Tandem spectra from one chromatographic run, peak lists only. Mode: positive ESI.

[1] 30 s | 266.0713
peaks = [(41.9999,0.040),(46.0619,0.040),(76.0391,0.040),(84.0780,0.039),(87.0619,0.134),(89.0711,0.037),(104.0475,0.283),(104.0856,0.075),(134.0337,1.000),(134.1199,0.042),(136.1339,0.053),(149.0618,0.121),(149.1019,0.038),(167.2173,0.040),(175.8166,0.042),(245.8578,0.039)]

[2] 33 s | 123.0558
peaks = [(44.0167,0.060),(51.0233,0.031),(53.0400,0.081),(78.0359,0.344),(80.0481,1.000),(95.0613,0.030),(123.0536,0.192)]

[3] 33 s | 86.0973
peaks = [(41.0414,0.760),(42.0305,0.408),(44.0496,1.000),(57.0571,0.452)]

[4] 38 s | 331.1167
peaks = [(77.0843,0.181),(95.0592,0.148),(143.0886,0.289),(148.0558,0.228),(149.0623,0.188),(154.1326,0.302),(159.0810,0.154),(187.0272,1.000),(187.0709,0.226),(189.0860,0.515),(189.1339,0.147),(228.1889,0.250),(230.0542,0.352),(231.0685,0.912),(231.1087,0.633),(241.0799,0.711),(241.1076,0.471),(290.0670,0.626)]

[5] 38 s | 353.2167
peaks = [(83.0246,0.052),(102.1025,0.033),(114.8776,0.115),(125.0564,0.034),(180.9688,0.030),(194.1046,0.058),(239.1904,0.040),(239.8394,0.035),(250.1755,0.448),(250.2874,0.043),(251.2152,0.059),(262.0638,0.075),(277.7732,0.043),(278.1687,0.041),(293.1860,1.000),(293.3069,0.049),(293.3521,0.043),(298.0484,0.031)]

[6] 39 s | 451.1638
peaks = [(67.0227,0.186),(147.0165,0.233),(157.0438,0.182),(165.0189,0.720),(165.0503,0.130),(181.0200,0.562),(213.0818,0.138),(241.0609,0.225),(250.1848,0.221),(321.0243,0.327),(331.1325,1.000),(332.1284,0.142),(361.3290,0.407),(377.0795,0.407),(383.0025,0.274),(384.9319,0.143),(395.0907,0.814),(433.1706,0.130)]

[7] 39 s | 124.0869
peaks = [(42.0337,0.803),(42.0554,0.103),(78.0909,0.076),(80.0467,0.337),(83.0571,1.000),(83.0888,0.097),(87.8713,0.094),(124.0889,0.712)]

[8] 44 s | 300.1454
peaks = [(75.0258,0.047),(90.0858,0.043),(93.0647,0.234),(106.0626,0.628),(151.8469,0.067),(152.0531,0.051),(156.9820,0.043),(177.0734,0.109),(204.8111,0.056),(206.9336,0.045),(221.2828,0.045),(253.9717,0.050),(279.2021,0.055),(300.1445,1.000)]

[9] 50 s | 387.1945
peaks = [(55.0529,0.174),(57.0753,0.424),(71.0482,0.124),(83.0520,0.801),(101.0618,0.213),(175.0154,1.000),(175.0519,0.189),(217.1982,0.768),(223.0422,0.129),(227.0483,0.793),(227.1111,0.099),(231.0811,0.386),(275.0676,0.184),(275.1317,0.089),(298.8458,0.085),(331.1261,0.757),(346.1306,0.081),(364.2397,0.075)]

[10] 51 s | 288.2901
peaks = [(58.0634,0.136),(71.0820,0.958),(88.0764,1.000),(88.1195,0.194),(102.0862,0.291),(106.0844,0.662),(131.0798,0.438),(148.1498,0.155),(189.1350,0.107),(214.0992,0.246),(229.9635,0.275),(230.0118,0.112),(230.0410,0.108),(260.1387,0.166),(282.2945,0.206)]

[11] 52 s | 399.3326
peaks = [(42.9206,0.074),(59.0615,1.000),(62.0132,0.302),(140.0526,0.176),(140.0945,0.087),(161.0361,0.080),(164.1931,0.088),(201.8550,0.080),(224.2066,0.073),(235.1833,0.073),(235.8268,0.072),(325.7267,0.129),(356.0282,0.126),(385.3554,0.090),(386.7764,0.080),(395.3521,0.081),(396.9985,0.087)]

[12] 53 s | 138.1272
peaks = [(42.0350,1.000),(55.0558,0.229),(56.0523,0.362),(57.9475,0.077),(58.0653,0.793),(70.0509,0.069),(75.0458,0.068),(81.0785,0.152),(103.0531,0.232),(114.0663,0.068),(121.1022,0.345),(121.1508,0.096),(136.1775,0.137)]

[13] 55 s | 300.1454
peaks = [(46.9587,0.111),(68.0798,0.042),(90.9695,0.253),(91.0005,0.052),(106.0711,0.458),(106.1120,0.047),(118.9891,0.038),(144.8362,0.077),(162.1169,0.042),(199.1143,0.042),(202.0103,0.050),(222.8585,0.038),(282.1279,0.051),(296.2318,0.042),(300.1457,1.000)]

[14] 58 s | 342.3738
peaks = [(55.0545,0.131),(55.9362,0.031),(85.0263,0.039),(98.0071,0.042),(177.8237,0.031),(177.9846,0.038),(186.0513,0.034),(186.2232,0.107),(217.7576,0.053),(240.1243,0.031),(245.0537,0.042),(245.0986,0.035),(289.0293,0.041),(306.9645,0.038),(342.3770,1.000)]

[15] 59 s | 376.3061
peaks = [(95.0891,1.000),(107.0866,0.242),(109.1077,0.121),(135.1356,0.089),(153.1288,0.120),(173.0124,0.561),(178.1151,0.099),(246.7214,0.147),(251.7529,0.100),(342.2514,0.131)]

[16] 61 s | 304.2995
peaks = [(58.0676,0.435),(64.9752,0.036),(91.0543,1.000),(212.2423,0.448),(304.2975,0.135)]

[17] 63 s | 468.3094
peaks = [(57.8947,0.036),(86.0936,0.141),(104.1064,0.340),(123.0711,0.075),(184.0699,1.000),(184.1192,0.091),(184.1600,0.058),(184.1912,0.039),(190.9485,0.031),(196.7823,0.041),(207.1942,0.039),(277.1328,0.035),(280.0493,0.039),(280.1245,0.035),(321.7300,0.031),(324.0315,0.039),(354.1260,0.031),(355.8902,0.039)]

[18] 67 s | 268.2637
peaks = [(43.0542,0.750),(57.0735,0.219),(86.1052,0.066),(96.0994,0.062),(108.0796,0.185),(119.0669,0.276),(166.0898,0.076),(167.0655,0.093),(168.0820,0.213),(168.8043,0.095),(169.0945,0.075),(182.1123,0.070),(183.0948,0.107),(184.0976,0.490),(184.9555,0.072),(210.1085,0.221),(211.1248,1.000),(253.1709,0.147)]

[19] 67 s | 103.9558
peaks = [(43.0071,0.170),(44.0502,1.000),(50.0642,0.088),(58.0682,0.145),(59.0719,0.073),(61.9718,0.091),(73.9942,0.081)]

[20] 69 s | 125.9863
peaks = [(40.9687,0.359),(64.0324,0.122),(66.0297,0.542),(66.0539,0.160),(84.9597,1.000),(84.9888,0.123),(117.1599,0.120),(119.0878,0.112)]

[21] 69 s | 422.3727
peaks = [(88.9409,0.081),(95.0833,0.127),(95.1115,0.053),(100.1078,0.396),(126.0914,0.092),(143.9757,0.064),(193.0493,0.058),(197.2109,0.118),(198.1933,0.202),(240.1504,0.115),(297.2928,1.000),(310.6766,0.130),(316.9705,0.059),(323.2638,0.776),(323.3803,0.058),(337.3062,0.058),(349.0876,0.138),(365.8084,0.053)]

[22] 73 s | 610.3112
peaks = [(85.1043,0.054),(86.0978,0.075),(104.1026,0.050),(146.9789,0.338),(211.7754,0.043),(271.1492,0.041),(337.2729,0.304),(337.3294,0.052),(338.2689,0.050),(342.1027,0.033),(446.3807,0.031),(483.2475,0.768),(483.4185,0.032),(484.1782,0.026),(484.4342,0.026),(542.3203,1.000),(542.4468,0.031),(543.6428,0.042)]

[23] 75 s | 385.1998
peaks = [(52.9738,0.607),(71.9925,0.395),(72.0798,0.844),(99.0687,0.389),(174.0829,1.000),(186.0359,0.478),(212.1039,0.690),(214.0836,0.462),(256.9285,0.342),(306.2204,0.371),(307.1880,0.610),(325.2791,0.342),(374.0167,0.318)]

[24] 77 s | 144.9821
peaks = [(62.9286,1.000),(62.9709,0.123),(64.0219,0.064),(80.9284,0.052),(82.1160,0.070),(84.8907,0.073),(103.9556,0.356),(107.9001,0.069),(112.9885,0.070)]

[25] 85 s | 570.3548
peaks = [(78.0906,0.042),(104.1052,0.052),(124.9975,0.067),(166.0606,0.042),(184.0708,1.000),(184.1340,0.110),(184.1972,0.046),(184.8595,0.027),(185.0759,0.044),(232.2506,0.041),(263.8703,0.031),(284.8256,0.027),(306.9749,0.027),(481.3540,0.023),(483.8774,0.035),(501.2616,0.028),(557.5317,0.023),(558.5543,0.027)]

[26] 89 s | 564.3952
peaks = [(89.0566,0.092),(95.0784,0.043),(121.1034,0.128),(137.9756,0.037),(179.8980,0.036),(196.0074,0.089),(238.1691,0.036),(260.1705,0.037),(275.1205,0.116),(276.1107,0.042),(331.2786,0.036),(393.3671,0.039),(472.2899,0.035),(481.1020,0.042),(541.2958,0.035),(547.3570,0.360),(550.6638,0.067),(564.3900,1.000)]

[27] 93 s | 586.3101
peaks = [(86.0986,0.114),(95.0825,0.025),(104.1070,0.652),(105.1153,0.031),(146.9767,0.047),(177.1062,0.040),(203.0048,0.027),(280.9078,0.020),(313.2695,0.058),(437.1957,0.086),(459.2457,1.000),(459.3895,0.042),(459.4284,0.023),(460.2364,0.058),(518.3196,0.661),(519.4628,0.026)]

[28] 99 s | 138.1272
peaks = [(71.8948,0.092),(79.0528,1.000),(79.1010,0.116),(108.0826,0.180)]

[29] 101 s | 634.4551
peaks = [(45.0377,0.400),(85.1043,1.000),(87.0423,0.597),(89.0547,0.281),(133.0899,0.394),(147.0802,0.321),(165.0930,0.293),(171.1356,0.755),(221.1384,0.583),(279.1622,0.208),(291.2299,0.420),(295.2143,0.214),(309.1776,0.865),(309.2263,0.234),(317.2423,0.206),(379.2782,0.281),(459.2580,0.543),(561.0605,0.217)]

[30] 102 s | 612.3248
peaks = [(86.0966,0.135),(89.0587,0.074),(104.1037,0.376),(105.1122,0.241),(105.1435,0.059),(144.0999,0.095),(184.1688,0.066),(363.2542,0.073),(363.2843,0.061),(446.4619,0.067),(463.2116,0.230),(485.2613,0.953),(485.3934,0.057),(544.3347,1.000),(544.4404,0.072),(544.5474,0.059),(558.3196,0.063),(600.0782,0.050)]

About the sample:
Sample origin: Canis lupus familiaris
Study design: Primary metabolites were profiled in dog gastrointestinal tract contents from four sites: duodenum, ileum, colon and rectum. Samples came from six dogs euthanized for unrelated reasons.
This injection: material: duodenum contents (pooled); method: LC-QTOF CSH column, positive mode, MS/MS
Data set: Metabolomics Workbench ST000328 - GNPS - Primary metabolites at different points along dog gastrointestinal tract (CSH chromatography)
